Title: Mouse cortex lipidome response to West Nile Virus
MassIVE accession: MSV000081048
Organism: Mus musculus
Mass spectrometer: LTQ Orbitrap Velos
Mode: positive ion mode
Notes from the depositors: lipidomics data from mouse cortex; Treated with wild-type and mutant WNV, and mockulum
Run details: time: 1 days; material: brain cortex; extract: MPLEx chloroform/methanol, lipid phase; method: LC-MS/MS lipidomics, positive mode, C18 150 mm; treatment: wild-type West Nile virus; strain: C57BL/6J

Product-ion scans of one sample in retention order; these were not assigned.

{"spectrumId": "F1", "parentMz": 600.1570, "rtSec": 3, "masses": [201.8948,293.0941,415.3580,465.2769,493.8356,521.5604,537.0262,555.1126,556.6859,577.3389,581.7259,583.4782,593.9850,595.8186], "heights": [50,46,42,46,42,60,56,69,64,42,98,100,61,48]}

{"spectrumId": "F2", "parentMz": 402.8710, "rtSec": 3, "masses": [153.8736,175.9801,186.8604,211.1293,247.0283,258.3179,273.1163,274.3365,296.9240,340.7757,345.3922,357.1836,358.0295,366.4467,367.3948,368.3612,378.0624,381.4650,384.3020,385.2858,386.0844,394.7571,400.0763], "heights": [21,20,26,22,20,23,22,21,25,20,29,37,29,43,39,26,22,28,91,100,45,28,40]}

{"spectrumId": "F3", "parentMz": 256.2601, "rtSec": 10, "masses": [71.0317,96.9417,115.1269,129.9921,147.8597,155.1945,163.1576,165.1669,169.1799,179.1977,180.0998,186.2094,189.1245,193.1693,195.2493,198.0401,201.1743,211.0940,212.1793,214.1189,215.0790,215.9335,220.2094,228.2632,232.8984,238.2242,239.1503,256.2639], "heights": [4,5,4,7,4,8,5,4,4,4,5,11,7,4,3,4,4,6,12,4,13,11,5,5,5,92,44,100]}

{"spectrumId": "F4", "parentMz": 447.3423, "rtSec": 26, "masses": [83.0921,85.0807,141.0211,148.9752,166.8165,179.1696,197.1972,213.2113,249.1415,287.1544,289.0551,289.9199,293.2399,304.7925,307.0536,334.9006,340.2208,342.9112,353.2243,361.0868,362.1445,366.0334,370.8366,384.1393,386.7645,402.1539,403.2974,411.9094,429.0475,430.4267,431.0428,438.6958], "heights": [5,21,94,5,3,2,2,2,3,2,100,2,2,4,69,3,2,4,2,3,10,3,3,2,14,9,9,2,15,4,28,2]}

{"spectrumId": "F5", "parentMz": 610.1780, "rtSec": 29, "masses": [123.1287,128.9541,149.0444,158.0638,167.0548,167.1793,221.0838,239.0943,249.1797,281.0508,285.0084,299.0612,344.9707,355.0691,388.1845,400.9846,415.0355,418.9954,425.3260,489.0533], "heights": [1,1,11,1,3,1,20,10,1,12,13,13,1,100,1,7,9,4,2,4]}

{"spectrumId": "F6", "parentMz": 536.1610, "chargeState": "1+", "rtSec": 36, "masses": [128.9531,147.0650,149.0445,160.9220,167.0548,221.0835,223.0626,225.0410,239.0931,246.8246,271.2867,281.0502,282.1016,299.0608,319.0421,326.9642,341.0168,344.9757,355.0713,359.0271,415.0354,416.0435,496.9102], "heights": [2,3,55,2,11,12,11,3,6,1,2,82,1,100,2,6,13,22,2,15,47,2,2]}

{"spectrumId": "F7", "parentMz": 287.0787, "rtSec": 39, "masses": [78.9260,104.9466,116.9763,131.0674,141.0887,147.1004,151.0183,174.8669,177.0227,187.0934,188.9156,195.0880,199.1068,203.0730,211.0690,215.1855,223.8326,224.9726,227.0531,227.8973,229.1316,230.1479,241.1685,241.9467,242.9694,243.9840,245.0886,251.1911,261.2455,269.2544,270.0906], "heights": [2,2,1,1,1,2,2,2,100,2,4,5,1,2,2,3,2,4,4,3,2,1,5,9,5,4,5,2,1,12,12]}

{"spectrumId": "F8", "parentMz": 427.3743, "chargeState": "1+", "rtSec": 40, "masses": [111.0091,128.9178,141.0098,147.0395,269.1486,283.2332,287.1665,315.1784,328.9087,342.8624,382.0463,382.8634,409.0377,410.2260], "heights": [4,16,3,2,100,1,31,2,1,1,2,1,3,2]}

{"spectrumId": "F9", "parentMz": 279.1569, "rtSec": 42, "masses": [87.0999,111.1399,123.0275,141.1176,149.0523,164.9010,167.0645,173.1693,176.1188,179.1080,191.2454,205.0267,206.1958,209.1943,220.1908,221.0111,223.2070,233.2180,236.1374,237.2822,247.1340,261.1339,262.1696,268.9830], "heights": [2,2,2,5,21,2,17,1,1,2,2,100,4,5,3,3,1,4,2,3,2,15,5,1]}

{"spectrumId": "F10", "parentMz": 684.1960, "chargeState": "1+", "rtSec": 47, "masses": [127.9891,149.0445,167.0552,177.0286,205.8000,221.0839,225.0421,227.1035,239.0946,281.0510,285.0079,297.2485,299.0614,339.2030,341.0168,355.0685,355.3983,359.0272,421.0575,429.0863,531.8532,582.7215], "heights": [6,34,8,7,6,43,37,5,15,20,26,6,12,5,76,67,5,100,6,27,8,5]}

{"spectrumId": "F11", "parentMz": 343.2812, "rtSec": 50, "masses": [100.8573,113.1282,118.9937,131.0416,182.9941,188.9256,205.2342,225.1192,227.0940,231.1872,240.2255,243.1733,244.1428,245.9677,250.1302,251.2795,257.9807,258.8848,264.1565,266.9694,272.1884,280.3466,283.0668,286.1151,290.0826,297.2766,298.3349,298.9637,299.8660,300.8286,309.0991,324.7936,325.3968,326.2031,332.8559,336.3517], "heights": [8,13,52,7,5,3,3,15,6,100,26,62,7,3,5,4,11,6,3,4,3,11,5,13,4,13,22,18,3,4,3,15,45,9,3,3]}

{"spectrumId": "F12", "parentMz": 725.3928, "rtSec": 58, "masses": [340.1013,351.3435,403.3496,455.2432,505.7509,520.3203,541.3240,578.8712,599.5498,604.7502,618.0380,622.0993,627.7235,636.9768,638.6366,639.6655,658.0415,663.2032,665.8973,666.7804,681.4930,689.7207,692.4611,707.2271,708.1921,709.1300,711.7283], "heights": [24,100,10,11,14,12,9,10,9,18,11,10,18,22,14,45,10,29,11,17,38,22,13,62,58,17,13]}

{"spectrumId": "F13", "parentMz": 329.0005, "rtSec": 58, "masses": [98.9840,128.9532,130.0224,143.1283,147.9902,164.9196,174.9915,176.9888,186.9107,209.0962,226.8850,301.1390], "heights": [100,9,2,2,2,2,14,9,4,5,17,2]}

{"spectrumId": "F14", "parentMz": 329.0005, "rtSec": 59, "masses": [76.9591,82.8675,97.8867,111.1073,171.9338,174.9182,177.0563,177.9040,187.1675,201.1939,209.0855,230.1657,234.1425,241.2262,250.9301,252.9554,255.2446,262.2172,269.0769,271.1325,275.0691,282.0028,283.0208,284.0945,288.0602,301.0894,303.3198,310.2159,310.9922,311.9972], "heights": [1,1,1,1,1,11,7,1,4,2,6,1,1,2,47,100,2,1,3,2,1,2,1,6,2,2,1,3,3,2]}

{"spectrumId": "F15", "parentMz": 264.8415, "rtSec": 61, "masses": [83.0711,93.1167,109.0858,119.0812,124.8450,135.1688,139.0241,143.1627,146.0192,146.9352,149.1126,151.1145,153.0683,163.0115,165.8353,187.8235,201.1323,206.1063,207.0907,209.1680,219.1718,221.2822,223.0049,229.1432,231.7722,247.1718,248.0126,248.8227], "heights": [2,4,3,2,3,7,2,2,2,2,9,4,2,5,3,2,2,32,13,6,5,4,3,6,3,100,6,2]}

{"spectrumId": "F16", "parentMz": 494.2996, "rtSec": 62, "masses": [135.0827,139.8725,157.0990,196.7930,220.2787,255.8705,278.3049,342.9162,347.2806,349.7776,353.0338,355.0058,357.1366,363.1846,378.3986,385.0335,386.0382,391.3081,394.2586,404.6987,409.1126,409.8541,410.5043,411.2136,431.0635,431.8579,432.8703,447.8924,449.1712,449.8961,451.3635,469.1650,476.1028,477.2593], "heights": [6,7,6,7,5,5,7,7,6,5,6,10,7,7,5,10,13,6,5,11,18,36,6,9,19,21,10,6,100,12,10,5,43,25]}

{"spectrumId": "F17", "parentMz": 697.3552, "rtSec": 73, "masses": [215.7574,305.2995,323.2701,349.2461,446.0544,507.9658,512.3773,556.5516,577.5874,589.6776,599.4011,610.7816,612.8447,615.3289,622.8306,633.9843,634.8003,637.0916,638.9303,639.7042,640.4629,652.0074,653.1945,654.1014,660.9161,661.9425,666.6069,676.3840,679.1436,680.2504], "heights": [6,29,100,27,9,7,20,7,6,8,10,10,12,11,8,20,24,9,6,9,6,8,41,7,7,11,21,10,32,98]}

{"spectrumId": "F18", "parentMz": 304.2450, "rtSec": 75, "masses": [97.0434,101.9719,127.9928,128.9532,138.1484,164.9201,218.8624,226.2011,227.2817,260.3129,304.2447], "heights": [5,5,5,28,5,100,15,5,6,6,6]}

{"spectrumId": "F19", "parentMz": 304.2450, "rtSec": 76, "masses": [105.9991,113.1327,131.0955,145.0570,146.8618,153.9621,154.9500,164.8613,170.8984,209.0305,218.8409,223.0029,236.2637,240.7631,244.1270,247.0938,248.0787,258.2576,259.0014,263.1338,286.0864,287.1612,293.3214], "heights": [9,10,12,14,8,12,14,36,9,21,12,15,28,25,14,12,18,37,18,21,30,100,10]}

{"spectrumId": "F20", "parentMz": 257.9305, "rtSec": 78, "masses": [76.0120,90.0785,119.1470,121.1342,121.9932,127.1710,128.9503,138.9450,155.1382,173.0223,184.0811,187.0375,188.1194,197.0688,199.1035,201.0939,202.2276,212.1047,213.1001,216.0443,216.8988,218.8044,223.1410,228.1736,239.2199,240.2407,241.1717], "heights": [10,13,15,12,8,16,17,9,11,14,17,10,26,13,9,10,8,10,33,13,27,7,8,8,44,100,97]}

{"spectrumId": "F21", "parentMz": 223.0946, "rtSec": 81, "masses": [95.0865,96.0408,113.1062,121.1020,128.9531,149.0242,160.9972,164.9201,164.9572,177.9994,182.8944,182.9673,196.9330,205.1219,205.1574], "heights": [3,3,3,3,15,4,3,11,100,3,8,7,15,4,5]}

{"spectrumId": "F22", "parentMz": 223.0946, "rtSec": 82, "masses": [67.0373,95.0294,121.0734,123.0816,127.0046,139.0392,141.1286,144.9129,147.1019,149.1179,164.9807,176.1451,177.0350,178.9162,181.2343,181.8502,187.0316,195.0618,199.1243,205.1268,206.0525,206.9737,218.9678], "heights": [1,2,1,3,1,3,2,2,8,3,3,1,100,13,5,2,2,3,2,46,3,9,2]}

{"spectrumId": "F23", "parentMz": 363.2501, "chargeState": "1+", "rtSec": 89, "masses": [99.0667,149.0186,167.0388,233.0316,245.1028,245.9637,247.0824,251.1138,265.1977,286.9531,291.9521,301.0841,303.1122,317.7141,318.8191,320.1476,326.9471,344.9267,345.8636], "heights": [33,18,1,1,1,3,100,1,23,1,1,2,2,4,5,1,1,16,1]}

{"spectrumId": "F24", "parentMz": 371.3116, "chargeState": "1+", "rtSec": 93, "masses": [111.0806,128.9962,146.9796,241.1160,258.3117,259.1498,268.3238,285.8702,286.9531,313.3764,325.9817,327.1314,353.1712,354.1742,355.0959], "heights": [5,27,26,31,3,100,1,1,2,1,2,1,4,2,21]}

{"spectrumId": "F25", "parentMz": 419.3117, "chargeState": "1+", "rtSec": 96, "masses": [104.9833,127.1424,149.0534,166.9617,240.7850,246.9929,259.2421,265.0847,273.7442,275.1012,279.8684,289.3336,292.2949,293.1764,297.1288,306.9517,314.9740,321.0721,328.8737,333.8919,334.8214,342.9032,356.0103,356.8096,358.9073,360.8947,373.9996,374.7273,383.7961,401.0287,402.1901], "heights": [1,66,15,4,1,1,3,3,3,100,1,1,1,45,1,2,1,2,2,3,2,1,3,4,5,1,13,6,2,10,5]}

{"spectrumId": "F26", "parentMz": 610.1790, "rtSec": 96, "masses": [119.8586,149.0445,167.0558,175.8092,194.1194,204.8230,221.0835,225.0431,239.0942,266.9962,281.0502,285.0087,299.0607,344.9705,355.0688,400.9828,401.8148,415.0359,418.9930,425.3296,489.0555], "heights": [1,11,2,1,1,1,20,2,10,2,11,16,13,2,100,7,1,10,4,3,3]}

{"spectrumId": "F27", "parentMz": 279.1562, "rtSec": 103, "masses": [57.0458,87.1172,90.0216,109.0938,131.9411,148.9394,166.9950,175.2124,178.9739,203.0969,204.9823,208.0673,221.2333,222.1248,223.0910,224.1783,233.1739,234.9097,238.0189,241.9239,243.0959,251.0751,251.8392,259.7659,261.1954,262.2583], "heights": [1,2,2,2,2,14,10,2,1,5,100,1,2,1,1,1,3,3,3,1,3,2,2,1,12,8]}

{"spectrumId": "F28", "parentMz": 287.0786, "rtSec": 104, "masses": [74.0808,97.1272,144.8949,161.0764,172.8827,177.0871,178.1234,186.9596,187.9856,201.2202,203.8601,204.9565,213.2460,224.9807,225.7750,226.9838,230.8163,241.0000,241.9303,242.9978,243.7925,245.0143,246.1670,251.1602,255.2704,269.2073,270.1437], "heights": [2,1,1,3,1,100,1,3,1,2,1,2,2,2,1,2,1,2,6,4,1,4,1,3,2,13,3]}

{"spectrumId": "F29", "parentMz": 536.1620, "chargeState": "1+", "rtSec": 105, "masses": [125.9221,147.0652,149.0445,167.0547,221.0837,223.0628,225.0412,239.0931,281.0504,299.0609,326.9650,341.0166,344.9750,359.0274,407.8140,408.0428,415.0347,471.5478,479.9156,503.0984], "heights": [2,4,66,15,12,11,2,5,90,100,6,11,22,17,2,2,46,2,2,2]}

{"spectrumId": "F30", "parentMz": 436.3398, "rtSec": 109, "masses": [98.9840,104.9701,121.0224,128.9526,170.1122,210.9492,212.9464,248.3131,423.0681], "heights": [100,4,4,12,4,31,13,4,4]}

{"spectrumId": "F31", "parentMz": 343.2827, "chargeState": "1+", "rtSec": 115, "masses": [63.0093,69.9790,70.9499,89.9778,101.0293,119.0735,128.9641,176.1675,199.1398,215.2115,217.1064,221.2752,225.1820,231.1013,240.2037,240.9894,243.0883,256.0948,266.8723,269.1682,280.2287,285.1775,297.2100,298.3320,299.2157,299.9505,301.0242,303.0490,307.2955,308.2113,310.7721,314.7404,317.9064,318.7172,325.0339,325.8232], "heights": [2,2,3,3,5,38,2,2,3,3,3,2,7,100,34,4,32,4,3,6,14,8,2,46,8,3,5,6,3,9,4,2,2,3,24,18]}

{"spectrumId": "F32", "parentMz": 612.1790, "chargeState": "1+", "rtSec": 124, "masses": [218.9236,221.0392,223.1169,267.8790,269.0792,280.9894,282.0324,283.1125,297.0086,355.0977,355.9941,357.0231,357.8281,371.0164,372.2679,373.0894,427.3049,469.9771,503.0956,505.2537,526.8105,527.8411,530.7953,536.2419,549.6787,550.6085,552.8458,556.3981,564.0967,567.3525,568.1074,577.2056,578.2427,579.1080,594.3053,595.2551], "heights": [2,7,1,2,4,2,2,4,3,56,34,100,3,3,4,8,5,1,2,4,3,1,1,1,1,1,2,2,1,4,2,2,1,12,7,7]}

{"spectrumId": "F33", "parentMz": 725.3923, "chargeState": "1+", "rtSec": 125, "masses": [167.1740,333.7366,339.9180,351.4281,381.2626,440.3635,496.3239,508.2397,525.4803,528.8037,540.2822,567.0726,568.9999,576.0684,582.6569,584.8944,604.8141,627.3237,628.0170,636.9296,639.4675,640.9630,643.8174,661.2131,662.7268,663.3408,664.0557,665.5126,679.5854,680.9640,681.7430,695.9655,697.2842,707.0210,708.1028,708.7457], "heights": [5,8,24,100,9,7,6,5,7,5,7,7,9,6,9,6,5,18,6,7,25,6,12,6,11,8,6,16,7,8,10,7,9,29,82,12]}

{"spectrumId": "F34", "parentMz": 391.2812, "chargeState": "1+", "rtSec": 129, "masses": [113.0896,148.9834,149.8216,166.9791,261.0311,277.9901,279.0901,328.8743,346.0302,373.1505], "heights": [33,100,1,22,28,1,96,2,1,2]}

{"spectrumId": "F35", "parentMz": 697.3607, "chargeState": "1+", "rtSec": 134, "masses": [203.1548,272.3381,284.7206,305.2894,323.3977,339.9194,368.2934,369.0815,391.2633,397.1073,484.6742,487.1861,493.5192,506.1925,512.3994,527.8274,541.4184,567.9512,599.5162,610.2242,611.6304,613.3751,620.6862,633.5025,634.4293,636.7747,637.9352,653.0025,661.0100,666.7298,676.6881,677.6852,678.6455,679.5347,680.4297,691.2618], "heights": [3,4,8,18,100,30,3,8,5,4,3,5,5,4,28,4,11,4,29,5,4,5,3,11,12,5,11,24,5,7,8,6,25,62,30,4]}

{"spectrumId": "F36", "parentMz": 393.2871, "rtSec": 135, "masses": [112.1219,148.9756,149.9650,150.9814,154.9043,165.1633,167.0901,168.0389,169.1958,213.0613,225.1392,249.1294,261.0021,263.1113,275.1902,279.1548,280.1830,281.2054,288.1852,307.8623,308.9216,316.7175,330.2572,331.1165,331.9629,334.8569,335.7943,347.8730,348.8035,350.0180,352.1141,354.7589,358.7923,366.2050,375.1261,376.0682], "heights": [4,64,100,75,21,7,19,14,8,7,5,4,12,28,5,26,78,72,5,11,22,8,23,12,4,7,10,56,32,7,6,7,9,7,46,21]}

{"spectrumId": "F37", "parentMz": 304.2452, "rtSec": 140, "masses": [119.0833,128.9534,135.8216,164.9202,209.0075,218.8637,241.9093,247.2791], "heights": [6,28,6,100,6,23,6,6]}

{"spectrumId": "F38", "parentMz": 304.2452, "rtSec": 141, "masses": [140.9268,164.9305,191.1877,195.8551,206.0394,209.2655,210.1189,215.1223,226.2325,228.0234,233.2409,240.2334,253.7802,259.1476,260.1375,260.8455,261.8778,262.9066,268.8556,286.1597,287.1183], "heights": [5,33,8,3,14,5,5,13,9,6,11,3,7,25,15,11,7,5,9,37,100]}

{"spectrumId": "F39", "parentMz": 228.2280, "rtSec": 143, "masses": [65.9231,108.9128,110.9949,126.9141,135.1612,164.8900,167.1438,168.0955,169.0538,170.0772,173.0410,175.1396,179.2106,181.9988,184.1682,185.0224,187.0185,192.2098,193.1160,200.0470,201.1777,210.1634,211.1432], "heights": [5,2,17,17,6,9,5,3,7,9,4,14,5,13,3,4,7,14,40,4,6,100,89]}

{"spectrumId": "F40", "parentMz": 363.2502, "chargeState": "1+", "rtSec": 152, "masses": [148.9456,247.0938,251.0492,264.1656,265.0187,265.9085,282.9950,289.2796,292.0308,299.1199,300.1343,302.9665,304.1234,305.0370,321.3117,327.2556,327.8656,344.9972,345.8254], "heights": [19,100,2,1,23,1,2,1,1,1,4,2,2,3,1,4,2,15,3]}
